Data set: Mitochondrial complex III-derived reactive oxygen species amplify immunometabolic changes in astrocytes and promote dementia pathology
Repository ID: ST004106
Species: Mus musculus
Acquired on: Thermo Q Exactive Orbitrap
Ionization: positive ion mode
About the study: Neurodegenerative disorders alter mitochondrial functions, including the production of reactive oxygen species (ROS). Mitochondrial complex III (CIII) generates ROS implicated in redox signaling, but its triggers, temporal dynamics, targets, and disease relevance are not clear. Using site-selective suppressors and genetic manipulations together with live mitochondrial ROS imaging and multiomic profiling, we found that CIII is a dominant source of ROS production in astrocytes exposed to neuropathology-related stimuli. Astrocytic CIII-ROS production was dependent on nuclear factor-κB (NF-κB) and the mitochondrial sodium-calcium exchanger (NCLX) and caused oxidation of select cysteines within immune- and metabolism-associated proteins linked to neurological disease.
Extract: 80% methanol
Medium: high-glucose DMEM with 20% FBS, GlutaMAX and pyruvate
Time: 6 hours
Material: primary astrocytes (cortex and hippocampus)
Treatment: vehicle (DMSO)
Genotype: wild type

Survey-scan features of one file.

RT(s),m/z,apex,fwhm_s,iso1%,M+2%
408,117.113,1.3e5,31,-,-
408,506.211,1.1e5,10,-,-
408,270.148,9.1e4,27,-,-
408,339.080,4.4e4,5,-,-
408,251.036,3.9e4,6,-,-
408,329.005,3.6e4,7,-,-
409,484.228,2.0e5,9,33,-
409,234.022,9.7e4,12,-,-
409,423.134,6.3e4,9,-,-
409,204.105,5.6e4,11,-,-
409,528.193,4.6e4,6,-,-
409,193.045,4.3e4,6,-,-
409,718.537,3.9e4,32,-,-
411,379.171,3.0e5,11,25,14
411,382.158,1.3e5,11,32,-
411,401.153,5.8e4,9,-,-
411,153.066,4.6e4,8,-,-
411,185.092,4.0e4,15,-,-
411,151.086,3.4e4,7,-,-
412,114.066,4.0e5,5,-,-
412,118.122,3.0e5,17,-,-
412,112.087,2.5e5,12,-,-
412,104.107,2.2e5,7,-,-
412,360.176,2.2e5,11,26,-
412,97.076,1.7e5,5,-,-
412,218.138,1.4e5,6,-,-
412,111.091,1.1e5,10,-,-
412,102.066,1.1e5,5,-,-
412,85.028,1.0e5,6,-,-
412,178.108,9.9e4,10,-,-
412,115.086,8.6e4,7,-,-
412,153.090,8.2e4,31,-,-
412,305.095,6.6e4,6,-,-
412,85.076,5.7e4,5,-,-
412,127.086,5.3e4,11,-,-
412,155.081,4.8e4,15,-,-
412,204.145,4.6e4,7,-,-
412,110.071,4.2e4,5,-,-
413,204.131,3.5e5,17,-,-
413,472.226,1.4e5,11,-,-
413,494.207,7.4e4,7,-,-
413,164.070,7.2e4,17,-,-
413,138.066,5.5e4,12,-,-
413,293.046,3.8e4,23,-,-
414,450.244,3.4e5,11,32,14
414,205.120,1.8e5,8,-,-
414,132.111,1.1e5,12,-,-
414,456.222,1.1e5,7,-,-
414,114.558,8.0e4,68,-,-
414,474.250,3.9e4,7,-,-
415,145.049,1.2e5,13,-,-
415,137.082,1.0e5,167,-,-
415,128.070,7.9e4,10,-,-
415,444.236,7.5e4,8,-,-
415,455.221,7.1e4,8,91,-
415,444.738,7.0e4,8,-,-
415,124.058,6.7e4,62,-,-
415,625.289,6.6e4,6,-,-
415,156.076,6.2e4,30,-,-
415,734.401,5.9e4,8,-,-
415,213.142,5.6e4,16,-,-
415,399.203,4.9e4,7,48,-
415,215.139,4.9e4,19,-,-
415,165.041,4.9e4,22,-,-
417,226.104,3.2e5,12,-,-
417,147.112,1.4e5,28,-,-
417,85.028,1.3e5,5,-,-
417,202.118,1.1e5,17,-,-
417,700.417,9.7e4,8,-,-
417,137.071,5.9e4,13,-,-
417,569.323,5.7e4,8,-,-
417,751.543,4.8e4,7,-,-
417,405.156,4.1e4,15,-,-
417,127.123,3.8e4,10,-,-
418,348.173,3.6e5,13,26,-
418,176.065,2.2e5,15,-,-
418,205.120,2.0e5,5,-,-
418,277.150,1.9e5,16,-,-
418,274.113,1.8e5,16,-,-
418,591.305,1.6e5,8,-,-
418,439.229,1.5e5,6,70,-
418,520.232,1.5e5,11,34,17
418,382.210,1.3e5,10,-,-
418,498.250,1.1e5,8,-,-
418,204.107,1.1e5,7,-,-
418,350.712,1.1e5,7,-,-
418,382.711,1.1e5,10,-,-
418,213.098,9.3e4,27,-,-
418,361.697,8.6e4,7,-,-
418,160.097,8.3e4,17,-,-
418,351.213,8.2e4,7,-,-
418,293.074,7.7e4,12,-,-
418,99.074,7.6e4,212,-,-
418,593.304,6.7e4,6,-,-
418,378.135,6.4e4,12,-,-
418,285.165,6.3e4,7,-,-
418,196.004,6.3e4,27,-,-
418,515.768,5.6e4,6,-,-
418,518.239,5.4e4,10,-,-
418,514.767,5.4e4,5,-,-
